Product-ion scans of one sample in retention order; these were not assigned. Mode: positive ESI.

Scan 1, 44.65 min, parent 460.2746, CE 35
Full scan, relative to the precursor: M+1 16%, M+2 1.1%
147.0242(0.05)
234.9752(0.05)
236.0297(0.04)
279.0985(0.04)
280.0403(0.04)
324.0911(0.06)
397.9281(0.11)
444.0825(1.00)

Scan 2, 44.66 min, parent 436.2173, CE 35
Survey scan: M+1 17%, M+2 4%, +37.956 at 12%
127.9925(0.10)
165.1549(0.04)
229.1558(0.04)
248.7941(0.04)
274.0091(0.04)
282.9502(0.03)
285.0191(0.06)
294.3141(0.04)
298.3251(0.11)
313.1080(0.09)
315.1807(0.03)
336.0279(0.04)
338.1119(0.04)
347.1625(0.18)
373.3632(0.10)
376.2236(0.08)
388.4254(0.05)
389.2328(0.05)
390.0918(0.05)
390.8941(0.06)
392.4438(0.25)
393.2173(0.16)
394.3182(0.23)
408.2971(0.27)
418.2864(1.00)
419.4641(0.15)
422.2691(0.26)
426.7745(0.13)

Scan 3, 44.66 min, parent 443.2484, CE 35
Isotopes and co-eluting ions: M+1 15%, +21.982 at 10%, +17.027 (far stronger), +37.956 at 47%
133.1093(0.11)
146.9438(0.78)
174.9220(0.05)
177.0565(0.04)
190.9753(0.60)
207.1206(0.16)
209.0532(0.09)
235.0745(0.59)
251.1006(0.11)
252.8821(0.08)
265.0203(0.03)
278.3207(0.06)
279.0012(0.40)
281.1389(0.04)
295.1687(0.21)
309.0775(0.04)
320.8889(0.06)
323.1654(0.50)
339.0335(0.15)
341.1348(0.26)
353.1213(0.04)
355.0553(0.07)
367.1500(0.12)
385.1711(0.08)
396.8802(1.00)
399.1970(0.15)
411.1107(0.04)
425.3283(0.09)

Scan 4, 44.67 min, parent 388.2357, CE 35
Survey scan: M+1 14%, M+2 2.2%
149.0155(0.05)
189.1079(0.13)
202.9752(0.03)
218.2666(0.04)
271.2381(0.10)
272.2505(0.06)
302.3080(0.07)
312.2583(0.08)
324.0778(0.06)
327.3211(0.03)
331.0732(0.05)
335.1233(0.08)
339.2665(1.00)
345.1817(0.05)
353.1130(0.42)
354.1061(0.85)
355.0543(0.04)
359.3840(0.04)
362.2711(0.11)
367.3644(0.09)
371.0944(0.84)
371.7699(0.03)
379.8249(0.12)
380.6953(0.03)

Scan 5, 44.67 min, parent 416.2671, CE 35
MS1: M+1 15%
147.0837(0.37)
151.1202(0.14)
166.9057(0.12)
168.0747(0.12)
209.1631(0.11)
265.1474(0.10)
280.1833(0.22)
283.0562(0.17)
310.0569(0.45)
327.9817(0.20)
330.0469(0.70)
335.2804(0.27)
347.2340(0.18)
348.0134(0.17)
353.1631(1.00)
356.4144(0.36)
360.1473(0.20)
369.8721(0.33)
371.7640(0.56)
373.2854(0.51)
380.2766(0.23)
387.2472(0.23)
388.2439(0.34)
389.6631(0.10)
398.3693(0.52)
399.1296(0.41)
400.9071(0.17)
402.2272(0.71)

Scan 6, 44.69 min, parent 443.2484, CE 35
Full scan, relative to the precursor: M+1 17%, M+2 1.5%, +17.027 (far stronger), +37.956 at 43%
133.1656(0.07)
146.9841(0.45)
161.0780(0.04)
163.1963(0.05)
164.9875(0.04)
177.1991(0.12)
190.9833(0.47)
207.1312(0.08)
220.9174(0.05)
235.0030(0.51)
252.9824(0.04)
279.1469(0.54)
281.1617(0.11)
283.2003(0.05)
295.1335(0.23)
323.2355(0.42)
341.2374(0.27)
353.3073(0.05)
354.8561(0.09)
366.8674(0.15)
383.2321(0.04)
385.2541(0.12)
386.2686(0.07)
397.0261(1.00)
399.1225(0.13)
411.1218(0.05)
424.6706(0.11)
425.3971(0.25)

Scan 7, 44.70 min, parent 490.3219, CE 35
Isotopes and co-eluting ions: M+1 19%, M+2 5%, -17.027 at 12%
473.1418(1.00)

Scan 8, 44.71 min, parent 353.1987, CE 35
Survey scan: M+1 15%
102.9737(0.21)
108.9893(0.05)
134.9115(0.61)
145.0377(0.16)
147.0023(1.00)
151.0618(0.04)
152.0195(0.05)
159.0670(0.04)
178.8885(0.34)
189.0348(0.38)
190.9660(0.33)
222.9705(0.35)
233.1706(0.04)
235.0931(0.52)
239.1822(0.04)
267.0272(0.03)
272.1826(0.04)
277.0083(0.11)
283.0265(0.04)
287.1470(0.05)
310.8063(0.12)
321.1690(0.13)
325.3211(0.13)
335.1433(0.24)
338.3815(0.03)

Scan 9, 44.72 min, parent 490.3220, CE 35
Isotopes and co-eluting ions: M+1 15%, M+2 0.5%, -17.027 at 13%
473.1478(1.00)

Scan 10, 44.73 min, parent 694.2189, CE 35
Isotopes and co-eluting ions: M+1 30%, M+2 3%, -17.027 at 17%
204.9983(0.11)
213.0288(0.16)
231.1411(0.13)
235.0229(0.05)
247.0569(0.27)
249.0100(0.05)
271.1118(0.10)
273.0367(0.15)
289.1761(0.26)
321.0149(0.06)
338.9882(0.25)
356.9808(0.19)
375.2342(0.08)
389.2151(0.06)
392.9764(0.25)
410.8558(0.06)
416.9998(0.05)
425.0913(0.18)
443.0364(0.52)
446.0851(0.07)
461.0355(1.00)
478.3823(0.06)
479.0168(0.56)
496.7682(0.07)
643.1818(0.05)
657.0774(0.05)
675.1862(0.28)
676.2513(0.09)

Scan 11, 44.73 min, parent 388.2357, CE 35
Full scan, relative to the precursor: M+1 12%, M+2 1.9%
144.1740(0.03)
191.2197(0.03)
226.9536(0.11)
230.9005(0.04)
268.8790(0.03)
271.2658(0.05)
286.0119(0.05)
287.2762(0.05)
291.8712(0.04)
299.2472(0.03)
310.2320(0.09)
317.8011(0.04)
321.3099(0.03)
323.0387(0.09)
329.9658(0.05)
331.2876(0.07)
339.2531(1.00)
343.0803(0.09)
353.2116(0.07)
353.9094(0.07)
358.9382(0.15)
361.1645(0.14)
362.1851(0.05)
367.2867(0.05)
371.1071(0.38)
373.9850(0.13)
374.7906(0.08)
379.6890(0.08)

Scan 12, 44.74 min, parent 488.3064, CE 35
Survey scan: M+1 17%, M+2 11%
146.9904(0.21)
177.0122(0.04)
190.9394(0.21)
207.0658(0.05)
209.1434(0.03)
234.8779(0.32)
251.0071(0.04)
279.0136(0.21)
295.0826(0.06)
323.0123(0.14)
341.0813(0.06)
367.0556(0.07)
385.0883(0.05)
396.3008(0.09)
397.1544(0.22)
443.1684(1.00)
469.9806(0.05)

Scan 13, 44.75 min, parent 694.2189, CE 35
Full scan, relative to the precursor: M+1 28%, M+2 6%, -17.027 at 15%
205.0788(0.09)
213.0204(0.14)
230.8835(0.18)
235.0013(0.05)
247.1444(0.29)
248.9538(0.06)
271.1380(0.09)
273.0957(0.16)
289.1072(0.25)
315.0096(0.05)
320.9603(0.06)
339.0978(0.26)
357.0629(0.19)
375.0311(0.09)
389.2455(0.04)
393.0912(0.22)
410.9915(0.05)
419.0889(0.05)
425.0577(0.19)
443.0662(0.53)
446.1094(0.09)
460.9529(1.00)
478.4271(0.09)
479.0648(0.48)
497.1677(0.04)
661.2194(0.04)
675.2178(0.14)
676.2145(0.04)

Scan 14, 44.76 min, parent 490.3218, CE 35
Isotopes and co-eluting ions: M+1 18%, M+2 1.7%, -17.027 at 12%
474.0864(1.00)

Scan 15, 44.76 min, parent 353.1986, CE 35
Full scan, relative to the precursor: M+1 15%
103.0520(0.20)
129.0752(0.06)
135.0681(0.64)
140.8574(0.08)
145.0960(0.26)
147.0232(1.00)
174.1327(0.03)
177.1789(0.11)
179.0798(0.49)
189.0314(0.24)
191.0673(0.42)
222.8659(0.27)
233.1302(0.16)
235.0506(0.27)
248.7311(0.07)
265.0174(0.13)
276.9951(0.17)
293.2636(0.06)
295.3503(0.05)
297.3654(0.05)
309.3120(0.04)
310.0578(0.04)
311.2120(0.25)
317.2695(0.03)
321.2224(0.07)
325.3685(0.26)
335.1350(0.74)
338.3967(0.03)

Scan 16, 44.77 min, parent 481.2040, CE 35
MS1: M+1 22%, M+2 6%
423.2564(1.00)

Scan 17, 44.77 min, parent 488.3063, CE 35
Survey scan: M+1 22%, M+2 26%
147.0362(0.19)
190.8797(0.12)
234.9785(0.29)
251.0773(0.04)
278.9480(0.14)
295.0853(0.05)
309.1073(0.05)
323.0500(0.16)
341.1717(0.06)
366.9952(0.05)
396.3753(0.04)
397.0808(0.23)
443.1791(1.00)
470.2365(0.04)

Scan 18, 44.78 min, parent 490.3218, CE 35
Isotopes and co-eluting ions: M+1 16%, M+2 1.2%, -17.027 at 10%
473.1692(0.24)
474.1899(1.00)

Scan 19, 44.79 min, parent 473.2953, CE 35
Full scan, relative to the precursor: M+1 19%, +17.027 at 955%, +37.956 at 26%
147.0768(1.00)
175.0933(0.10)
176.9971(1.00)
190.9791(0.25)
219.1470(0.07)
221.0639(0.52)
223.1438(0.09)
224.9246(0.08)
234.8080(0.21)
253.1311(0.17)
260.8858(0.10)
265.0523(0.46)
278.9318(0.20)
293.1249(0.08)
297.1942(0.19)
309.0730(0.51)
311.2395(0.08)
320.8550(0.17)
322.7788(0.18)
326.1848(0.07)
341.2068(0.20)
353.1086(0.30)
366.9575(0.13)
385.2575(0.69)
396.9846(0.07)
413.0900(0.21)
429.1454(0.82)
455.3100(0.21)

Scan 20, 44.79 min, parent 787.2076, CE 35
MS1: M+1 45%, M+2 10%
287.0576(1.00)
317.0447(0.08)
321.0679(0.05)
329.2203(0.10)
339.0402(0.55)
431.1921(0.05)
449.1536(0.74)
479.1851(0.06)
624.5381(0.07)
625.2020(0.18)
768.4180(0.05)

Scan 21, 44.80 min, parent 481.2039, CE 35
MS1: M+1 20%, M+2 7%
423.3361(1.00)

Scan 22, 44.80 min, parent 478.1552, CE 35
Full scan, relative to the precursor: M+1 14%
153.9565(0.14)
211.0604(0.03)
213.0144(1.00)
228.2471(0.04)
262.1911(0.09)
266.2659(0.09)
301.1691(0.04)
302.3199(0.10)
313.1409(0.15)
316.1797(0.24)
329.0868(0.12)
331.2646(0.68)
343.2537(0.04)
349.3734(0.04)
354.0540(0.04)
392.8502(0.05)
396.9702(0.07)
404.9916(0.05)
412.2061(0.05)
424.9249(0.14)
432.1748(0.03)
434.5099(0.08)
442.2433(0.05)
442.9689(0.14)
450.2101(0.14)
456.3580(0.08)
460.0261(0.49)
468.9487(0.28)

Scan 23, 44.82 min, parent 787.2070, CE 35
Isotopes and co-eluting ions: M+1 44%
287.0894(1.00)
317.1482(0.10)
321.0335(0.08)
329.2189(0.15)
339.1053(0.63)
431.2077(0.05)
449.1400(0.90)
479.1568(0.11)
607.0749(0.05)
624.5347(0.05)
625.1355(0.19)
769.1951(0.06)

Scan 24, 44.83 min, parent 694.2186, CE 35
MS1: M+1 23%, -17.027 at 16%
204.9700(0.09)
212.8650(0.18)
230.9909(0.20)
247.0949(0.29)
248.2067(0.11)
249.1161(0.06)
271.0261(0.14)
273.1343(0.16)
289.1071(0.26)
290.1912(0.06)
339.0210(0.25)
340.1268(0.07)
356.9996(0.24)
374.9613(0.09)
392.9955(0.24)
394.0109(0.09)
410.7805(0.09)
424.9908(0.17)
443.0108(0.49)
444.0582(0.14)
446.0406(0.07)
460.9311(1.00)
462.0144(0.23)
478.8539(0.66)
480.0345(0.12)
495.0248(0.06)
496.8324(0.07)
676.2383(0.06)

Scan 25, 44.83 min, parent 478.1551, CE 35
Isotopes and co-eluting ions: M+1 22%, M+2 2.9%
181.1017(0.24)
191.1012(0.05)
203.1812(0.07)
213.1075(1.00)
223.0215(0.12)
253.1638(0.05)
298.2124(0.12)
300.0670(0.09)
301.9745(0.07)
313.1434(0.25)
317.2908(0.10)
329.1555(0.10)
331.1385(0.34)
345.1189(0.06)
381.3142(0.08)
399.2250(0.05)
411.0045(0.10)
414.0497(0.07)
418.1732(0.05)
419.3312(0.07)
425.2103(0.06)
428.2508(0.06)
442.2138(0.06)
450.3507(0.06)
453.8238(0.06)
460.4308(0.53)
461.0617(0.07)
469.2762(0.05)

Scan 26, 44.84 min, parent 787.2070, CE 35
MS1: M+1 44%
287.0733(1.00)
288.0599(0.56)
317.1869(0.20)
318.0900(0.06)
321.2038(0.06)
329.0948(0.15)
330.2726(0.10)
339.0902(0.54)
340.1219(0.27)
414.1293(0.03)
430.9750(0.04)
432.0182(0.03)
449.0958(0.62)
450.2034(0.66)
463.1712(0.03)
478.8099(0.10)
480.1018(0.08)
607.4062(0.06)
608.1625(0.09)
625.6818(0.29)
626.5279(0.05)
770.0543(0.17)
771.7639(0.03)

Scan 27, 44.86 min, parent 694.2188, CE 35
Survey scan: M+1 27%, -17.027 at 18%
205.0780(0.09)
213.0426(0.11)
230.9324(0.17)
247.1410(0.30)
248.0489(0.05)
248.9358(0.07)
271.1498(0.17)
273.0587(0.18)
289.1240(0.23)
321.1447(0.06)
339.0444(0.29)
357.0336(0.16)
375.0240(0.07)
392.9615(0.27)
394.0024(0.05)
411.1783(0.06)
419.2929(0.05)
424.9424(0.17)
442.9720(0.46)
444.1730(0.09)
446.1589(0.06)
461.0016(1.00)
462.1862(0.16)
478.9175(0.67)
479.9307(0.09)
496.3386(0.05)
497.0416(0.06)
676.1746(0.04)

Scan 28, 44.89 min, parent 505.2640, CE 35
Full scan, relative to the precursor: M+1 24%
205.1790(0.18)
211.0554(0.09)
257.1893(0.27)
265.9555(0.12)
291.2851(0.13)
300.9847(0.43)
312.2748(0.13)
325.3158(0.23)
343.0405(0.23)
357.1790(0.14)
365.0735(0.18)
373.2026(0.73)
382.0279(0.11)
386.2956(0.12)
398.2462(0.10)
428.8443(0.21)
438.2207(0.24)
443.3687(0.09)
444.3196(0.19)
445.2356(0.14)
447.2215(0.16)
469.5602(0.10)
473.2986(0.28)
474.2461(0.63)
477.3970(0.13)
487.3572(1.00)
488.3479(0.20)
496.1037(0.49)

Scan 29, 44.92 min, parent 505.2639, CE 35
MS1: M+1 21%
161.0103(0.08)
177.0031(0.09)
190.7782(0.09)
211.0131(0.19)
219.2234(0.09)
265.0545(0.13)
310.0060(0.08)
313.3120(0.09)
317.1004(0.08)
329.2466(0.19)
338.0073(0.14)
341.3822(0.10)
343.0917(0.28)
367.1317(0.10)
373.3241(0.38)
381.3401(0.09)
383.3163(0.10)
428.6738(0.09)
438.8390(0.19)
441.3791(0.08)
444.1869(0.36)
455.0140(0.07)
461.0354(0.14)
469.3117(0.30)
473.0493(0.52)
474.1017(0.68)
486.7218(0.29)
487.3364(1.00)

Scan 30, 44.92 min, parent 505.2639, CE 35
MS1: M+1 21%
187.1056(0.21)
213.0819(0.90)
242.1526(0.22)
254.9254(0.24)
263.2532(0.19)
298.3135(0.22)
339.2231(0.71)
347.7256(0.33)
360.2903(0.18)
376.9839(0.43)
388.2435(0.21)
389.2244(0.22)
395.0887(0.47)
404.3546(0.39)
442.0042(0.90)
444.2609(0.24)
446.4093(0.27)
453.1970(1.00)
456.1571(0.24)
460.1728(0.30)
464.2820(0.35)
471.2291(0.38)
474.2565(0.53)
478.1241(0.24)
488.1951(0.69)
489.0061(0.18)
491.0303(0.20)
497.7225(0.34)

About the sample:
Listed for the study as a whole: Petroselinum crispum, blank sample
Instrument: LTQ-FT (Thermo Fisher Scientific)
This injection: treatment: greenhouse grown, 34S labeled; tissue: shoot; cultivar: Paramount; organism: Petroselinum crispum
Data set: LC-MS analysis of parsley
Accession: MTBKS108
